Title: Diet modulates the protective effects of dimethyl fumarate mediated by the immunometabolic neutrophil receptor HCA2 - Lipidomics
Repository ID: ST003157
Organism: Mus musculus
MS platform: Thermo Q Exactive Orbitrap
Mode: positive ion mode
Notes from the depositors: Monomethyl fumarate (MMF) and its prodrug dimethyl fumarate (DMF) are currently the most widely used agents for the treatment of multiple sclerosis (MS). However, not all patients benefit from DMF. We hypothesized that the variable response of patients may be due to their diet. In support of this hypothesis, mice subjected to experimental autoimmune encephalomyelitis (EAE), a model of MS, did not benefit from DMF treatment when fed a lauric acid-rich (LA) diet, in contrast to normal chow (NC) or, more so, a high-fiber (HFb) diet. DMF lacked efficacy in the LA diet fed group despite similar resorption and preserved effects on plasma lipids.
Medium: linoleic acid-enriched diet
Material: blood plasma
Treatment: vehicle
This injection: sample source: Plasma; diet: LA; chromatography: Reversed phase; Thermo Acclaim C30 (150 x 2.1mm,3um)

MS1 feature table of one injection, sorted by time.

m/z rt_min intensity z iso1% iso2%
986.911 21.97 3.2e6 1 79 -
1131.027 21.97 1.3e6 - - -
1105.006 21.97 1.0e6 - - -
1033.969 21.97 9.6e5 - - -
1931.814 22.02 1.2e7 1 105 69
1905.804 22.02 6.5e6 1 149 109
939.834 22.02 3.8e6 1 54 -
2548.347 22.02 3.4e6 - - -
913.820 22.02 2.4e6 1 57 -
1290.208 22.02 1.9e6 - - -
682.645 22.02 1.8e6 - - -
1961.863 22.02 1.0e6 - - -
384.370 22.02 1.0e6 - - -
1338.204 22.02 9.4e5 1 118 -
851.790 22.02 7.5e5 - - -
1195.126 22.06 4.2e6 - - -
1911.761 22.06 3.9e6 1 79 42
1312.189 22.06 3.8e6 1 88 64
1286.177 22.06 3.6e6 1 95 50
1936.764 22.06 3.4e6 1 148 -
1952.785 22.06 3.3e6 - - -
1977.793 22.06 2.0e6 - - -
1927.770 22.06 1.7e6 - - -
656.634 22.06 1.7e6 - - -
1962.776 22.06 1.3e6 1 171 -
646.622 22.06 1.3e6 - - -
860.844 22.06 1.2e6 - - -
1297.164 22.06 1.1e6 - - -
882.763 22.06 5.9e5 - - -
1081.961 22.06 5.5e5 - - -
604.538 22.06 4.2e5 - - -
907.776 22.06 4.0e5 - - -
918.886 22.11 9.7e6 1 67 22
948.896 22.11 9.5e6 1 66 -
922.881 22.11 5.6e6 1 58 19
974.912 22.11 3.7e6 1 70 -
923.841 22.11 3.7e6 1 67 -
834.828 22.11 2.8e6 1 54 -
808.812 22.11 2.4e6 1 57 -
944.902 22.11 1.8e6 - - -
953.852 22.11 1.5e6 1 76 -
1322.175 22.11 9.8e5 1 82 -
1000.927 22.11 9.1e5 - - -
535.545 22.11 8.5e5 - - -
1012.927 22.11 6.3e5 1 84 -
740.678 22.11 5.1e5 - - -
563.577 22.11 3.4e5 - - -
824.769 22.11 3.4e5 - - -
619.603 22.16 1.2e7 1 46 -
897.826 22.16 9.7e6 1 64 21
927.836 22.16 8.8e5 1 77 -
813.768 22.16 8.7e5 - - -
552.507 22.16 8.4e5 - - -
696.579 22.16 7.6e5 - - -
1133.044 22.16 6.6e5 - - -
1159.058 22.16 5.9e5 1 95 -
1310.174 22.16 5.3e5 1 101 -
944.846 22.16 4.5e5 - - -
766.693 22.16 4.5e5 - - -
866.856 22.21 1.1e7 1 63 -
988.928 22.21 9.0e6 1 71 -
621.619 22.21 4.6e6 1 47 -
701.622 22.21 2.6e6 1 55 -
1352.220 22.21 2.1e6 1 96 -
993.884 22.21 2.1e6 1 65 22
1978.804 22.21 1.3e6 1 171 -
2005.837 22.21 9.0e5 - - -
1359.268 22.21 5.2e5 - - -
1349.196 22.21 3.0e5 - - -
1349.281 22.26 7.7e6 1 92 47
967.868 22.26 4.6e6 1 60 22
1354.237 22.26 4.1e6 1 104 52
696.666 22.26 3.1e6 1 51 -
2006.846 22.26 1.9e6 1 121 90
1014.944 22.26 1.9e6 1 75 -
1047.985 22.26 5.8e5 - - -
822.828 22.26 5.0e5 - - -
1525.428 22.26 4.3e5 - - -
1992.822 22.26 3.7e5 1 113 -
670.650 22.31 1.1e7 1 50 12
1306.243 22.31 1.0e7 1 99 -
936.897 22.31 8.2e6 1 70 23
675.606 22.31 4.1e6 1 51 -
1973.868 22.31 2.3e6 1 122 -
1948.859 22.31 1.9e6 - - -
1021.968 22.31 1.9e6 1 76 -
2001.902 22.31 1.7e6 1 134 -
1953.808 22.31 1.7e6 1 68 -
941.853 22.31 1.6e6 1 65 -
906.887 22.31 8.3e5 1 76 -
970.862 22.31 6.9e5 1 60 -
607.603 22.31 6.6e5 - - -
945.850 22.31 3.5e5 - - -
716.633 22.31 3.4e5 - - -
493.481 22.31 2.7e5 - - -
339.155 22.31 2.5e5 - - -
1263.190 22.35 1.0e7 1 101 48
1002.944 22.35 2.3e6 1 80 29
1066.956 22.35 1.2e6 1 83 -
673.650 22.35 8.9e5 1 50 -
862.861 22.35 8.7e5 1 61 -
1268.146 22.35 7.9e5 1 100 -
1994.849 22.35 5.7e5 1 112 83
1028.961 22.35 5.0e5 1 64 -
881.875 22.35 4.4e5 - - -
888.876 22.35 4.1e5 - - -
1007.901 22.35 3.9e5 1 79 -
1040.961 22.35 3.7e5 - - -
975.818 22.35 2.8e5 - - -
821.750 22.35 2.4e5 - - -
976.929 22.40 4.6e6 1 67 24
946.919 22.40 3.3e6 1 69 -
647.636 22.40 3.3e6 1 48 -
950.913 22.40 2.4e6 1 64 20
951.874 22.40 1.5e6 1 67 23
1212.996 22.40 1.1e6 - - -
981.885 22.40 1.0e6 1 70 -
836.842 22.40 6.2e5 1 56 -
955.869 22.40 5.0e5 1 59 -
867.817 22.40 3.0e5 1 65 -
623.578 22.40 2.9e5 - - -
841.800 22.40 2.8e5 - - -
920.905 22.45 5.3e6 1 65 22
925.860 22.45 3.7e6 1 65 22
675.667 22.45 5.4e5 1 52 -
903.878 22.45 4.3e5 - - -
1096.996 22.45 4.0e5 - - -
1161.078 22.45 3.9e5 - - -
1016.964 22.49 6.2e6 1 70 27
621.621 22.49 4.6e6 1 46 -
894.890 22.49 3.6e6 1 63 21
899.845 22.49 3.5e6 1 62 20
1021.919 22.49 1.7e6 1 73 26
649.651 22.49 1.2e6 1 40 -
1071.911 22.49 2.7e5 1 80 -
990.949 22.53 1.0e7 1 71 26
995.904 22.53 3.1e6 1 70 26
1042.980 22.53 1.5e6 1 70 -
1047.934 22.53 4.2e5 1 77 -
1069.001 22.53 3.1e5 1 91 -
951.819 22.53 2.4e5 1 66 -
965.936 22.55 1.4e6 1 35 -
969.889 22.55 6.7e5 1 63 24
920.848 22.55 5.3e5 1 52 -
925.806 22.55 4.2e5 - - -
1241.123 22.55 2.4e5 1 95 38
934.922 22.59 2.7e5 1 71 -
939.878 22.59 2.5e5 1 55 -
1331.259 22.62 2.7e6 1 108 56
1336.212 22.62 6.8e5 1 99 51
1099.946 22.62 5.0e5 - - -
913.863 22.62 2.4e5 1 60 -
1094.991 22.64 1.3e6 1 73 -
1030.981 22.64 1.3e6 1 74 31
1035.936 22.64 4.4e5 1 71 27
1056.996 22.64 3.5e5 1 76 -
1004.965 22.67 1.7e6 1 69 25
1009.920 22.67 5.1e5 1 70 22
974.954 22.70 5.3e5 1 75 26
979.908 22.70 3.5e5 1 64 26
979.953 22.70 3.1e5 1 34 -
1189.113 22.70 2.6e5 1 84 44
675.669 22.72 5.1e5 1 56 -
1127.979 22.72 2.8e5 - - -
948.938 22.75 1.5e6 1 67 24
953.893 22.75 1.2e6 1 64 23
1044.996 22.78 5.8e6 1 74 29
1071.012 22.78 1.9e6 1 76 32
1049.951 22.78 1.9e6 1 71 26
922.922 22.78 1.3e6 1 64 21
649.653 22.78 1.3e6 1 46 11
927.877 22.78 1.1e6 1 68 21
1097.031 22.78 6.4e5 1 84 -
1075.967 22.78 6.4e5 1 72 31
948.882 22.78 3.3e5 1 61 -
1018.981 22.81 5.3e6 1 72 27
1023.936 22.81 1.8e6 1 69 26
992.965 22.87 7.2e5 1 69 24
927.820 22.87 6.3e5 1 66 22
316.189 22.87 4.7e5 - - -
922.866 22.87 3.6e5 1 65 23
997.920 22.87 2.3e5 1 71 25
1085.028 22.90 5.8e5 1 80 36
953.836 22.90 3.4e5 1 78 26
1059.012 22.93 1.0e6 1 80 33
1123.026 22.93 5.6e5 1 84 36
1399.322 22.93 3.7e5 1 110 61
1063.968 22.93 3.6e5 1 72 27
1032.997 22.96 7.3e5 1 69 29
1037.952 22.96 2.8e5 1 73 27
1103.998 23.04 1.1e6 1 79 32
1099.044 23.06 2.9e6 1 78 35
976.969 23.06 3.9e5 1 67 27
981.924 23.06 3.6e5 1 66 21
1073.028 23.09 5.0e6 1 74 29
1077.983 23.09 1.8e6 1 75 27
1125.060 23.09 7.7e5 1 83 38
1130.017 23.09 2.8e5 1 82 -
1247.096 23.09 2.7e5 1 104 45
1047.012 23.11 2.9e6 1 77 27
1051.967 23.11 9.0e5 1 75 29
950.953 23.11 3.8e5 1 64 21
955.907 23.11 3.8e5 1 63 22
677.686 23.11 2.6e5 1 57 -
1020.996 23.17 5.3e5 1 74 28
1113.059 23.20 7.1e5 1 83 40
1151.074 23.20 3.2e5 1 77 -
1118.014 23.20 2.6e5 1 79 32
1087.044 23.23 7.8e5 1 77 33
955.852 23.23 3.6e5 1 73 25
1091.999 23.23 3.3e5 1 81 33
1061.027 23.29 3.5e5 1 75 32
1127.074 23.36 2.9e6 1 82 34
1132.029 23.36 1.2e6 1 81 31
1101.059 23.41 3.2e6 1 77 30
1106.014 23.41 1.5e6 1 79 33
1153.089 23.43 3.1e5 1 76 42
1075.043 23.46 9.3e5 1 76 29
1079.999 23.46 4.3e5 1 76 26
1141.090 23.56 2.4e5 1 79 43
1115.074 23.58 3.0e5 1 82 34
1155.105 23.74 9.0e5 1 80 35
1160.060 23.74 3.8e5 1 83 37
1129.089 23.76 1.1e6 1 76 31
1134.044 23.76 5.1e5 1 81 32
1103.073 23.81 3.0e5 1 81 33
1183.136 24.13 2.5e5 1 83 45
1157.120 24.17 3.0e5 1 76 34
1433.359 24.86 2.4e5 1 112 64
876.803 25.12 1.1e6 1 58 24
848.772 25.12 5.0e5 1 58 -
904.832 25.12 3.5e5 1 54 -
874.788 25.12 3.4e5 1 67 -
850.787 25.12 3.3e5 1 60 -
740.677 25.12 2.8e5 1 43 -
822.756 25.12 2.7e5 1 51 -
712.646 25.12 2.6e5 - - -
794.725 25.12 2.4e5 1 57 -
1501.422 25.35 5.6e5 1 117 67
1506.376 25.37 2.6e5 1 128 80
1529.453 25.90 3.8e5 1 118 72
1569.483 25.93 2.6e5 1 131 82
671.575 26.24 2.8e5 1 48 -
876.796 26.88 1.2e7 1 58 25
695.570 26.88 5.1e6 1 52 21
848.765 26.88 4.8e6 1 59 -
902.811 26.88 4.8e6 1 58 -
874.781 26.88 4.4e6 1 60 -
369.349 26.88 4.3e6 1 30 -
690.615 26.88 3.7e6 1 52 21
850.779 26.88 3.5e6 1 48 16
904.824 26.88 3.3e6 1 50 19
881.751 26.88 3.2e6 1 59 21
900.795 26.88 2.5e6 - - -
822.749 26.88 2.5e6 1 52 -
740.671 26.88 2.4e6 - - -
671.570 26.88 2.4e6 1 49 -
794.718 26.88 2.4e6 1 53 -
577.515 26.88 2.2e6 1 38 -
712.640 26.88 2.2e6 - - -
766.687 26.88 2.1e6 - - -
666.615 26.88 2.0e6 1 50 -
820.734 26.88 1.9e6 1 52 -
768.702 26.88 1.6e6 - - -
684.610 26.88 1.5e6 - - -
853.721 26.88 1.4e6 1 56 -
603.531 26.88 1.4e6 1 43 -
879.736 26.88 1.3e6 - - -
872.766 26.88 1.2e6 - - -
907.768 26.88 1.2e6 1 56 -
656.579 26.88 1.1e6 - - -
549.485 26.88 1.1e6 - - -
829.794 26.88 1.1e6 1 55 -
846.750 26.88 1.1e6 - - -
930.841 26.88 1.0e6 1 60 -
523.469 26.88 9.3e5 - - -
855.735 26.88 8.8e5 1 48 -
905.753 26.88 7.7e5 1 58 -
548.502 26.88 7.1e5 1 29 -
927.813 26.88 7.1e5 - - -
792.703 26.88 7.1e5 - - -
799.674 26.88 7.0e5 - - -
827.705 26.88 6.9e5 1 49 -
825.690 26.88 5.5e5 - - -
551.501 26.88 4.6e5 - - -
788.613 26.88 4.2e5 1 45 -
903.743 26.88 4.1e5 - - -
786.599 26.88 4.1e5 1 42 -
834.749 26.88 3.9e5 - - -
954.841 26.88 3.2e5 - - -
760.583 26.88 2.9e5 1 42 -
801.687 26.88 2.9e5 - - -
758.568 26.88 2.8e5 1 44 -
876.803 27.02 1.9e6 1 62 26
902.819 27.02 1.2e6 1 53 -
874.787 27.02 8.5e5 1 54 -
848.771 27.02 7.4e5 1 53 -
904.832 27.02 7.3e5 1 54 -
695.575 27.02 7.0e5 1 59 19
850.786 27.02 5.6e5 1 43 22
900.803 27.02 5.0e5 1 68 -
577.520 27.02 4.0e5 1 45 -
822.755 27.02 3.7e5 1 53 25
898.789 27.02 3.6e5 - - -
671.575 27.02 3.6e5 1 52 -
882.762 27.02 3.3e5 1 41 -
794.724 27.02 3.1e5 1 67 -
603.534 27.02 3.0e5 1 43 -
786.602 27.02 3.0e5 - - -
930.849 27.02 3.0e5 - - -
879.742 27.02 2.8e5 1 51 -
820.740 27.02 2.8e5 1 56 -
788.617 27.02 2.7e5 - - -
928.834 27.02 2.7e5 - - -
872.772 27.02 2.6e5 - - -
853.727 27.02 2.4e5 1 76 -
926.820 27.02 2.4e5 - - -
813.687 27.02 2.3e5 - - -
876.803 27.47 7.5e5 1 59 23
369.352 27.47 4.8e5 - - -
695.575 27.47 4.6e5 1 50 17
690.619 27.47 3.4e5 1 54 20
874.787 27.47 3.0e5 1 63 -
848.772 27.47 2.7e5 1 59 -
786.602 28.78 2.3e5 1 43 -
876.802 30.81 3.7e5 1 59 -
904.832 30.81 2.8e5 1 62 -
520.527 35.60 2.5e5 - - -
552.554 36.13 5.2e5 1 41 -
492.496 36.16 5.1e5 1 38 -
580.585 36.24 3.3e5 1 47 -
464.465 36.27 5.4e5 1 37 6
524.522 36.31 4.4e5 - - -
608.616 36.54 2.9e5 - - -
566.888 36.71 6.6e5 1 6 -
852.853 36.71 6.6e5 1 13 -
920.841 36.71 6.5e5 1 17 -
716.878 36.71 6.4e5 1 12 -
256.299 36.71 6.4e5 1 20 -
702.863 36.71 6.2e5 1 11 -
988.828 36.71 6.2e5 1 19 -
634.875 36.71 5.9e5 1 9 -
648.891 36.71 5.8e5 1 10 -
784.866 36.71 5.6e5 1 11 -
580.904 36.71 5.4e5 1 9 -
1056.816 36.71 5.4e5 1 20 -
838.837 36.71 5.3e5 1 14 -
770.850 36.71 5.3e5 1 11 -
906.824 36.71 4.8e5 1 17 -
512.916 36.71 4.3e5 - - -
974.813 36.71 4.1e5 1 22 -
1124.803 36.71 3.8e5 1 27 -
1042.799 36.71 3.7e5 1 20 -
1002.845 36.71 3.4e5 - - -
934.857 36.71 3.4e5 1 18 -
866.870 36.71 3.3e5 1 13 -
1070.833 36.71 3.2e5 1 23 -
1192.790 36.71 3.0e5 1 31 -
1110.787 36.71 2.7e5 - - -
1260.777 36.71 2.4e5 1 36 -
509.920 36.71 2.4e5 - - -
1138.821 36.71 2.4e5 1 28 -
730.894 36.71 2.4e5 - - -
662.906 36.71 2.3e5 - - -
430.913 36.78 5.8e5 1 6 -
498.900 36.78 5.4e5 1 9 -
444.929 36.78 4.9e5 1 9 -
594.919 36.78 2.4e5 - - -
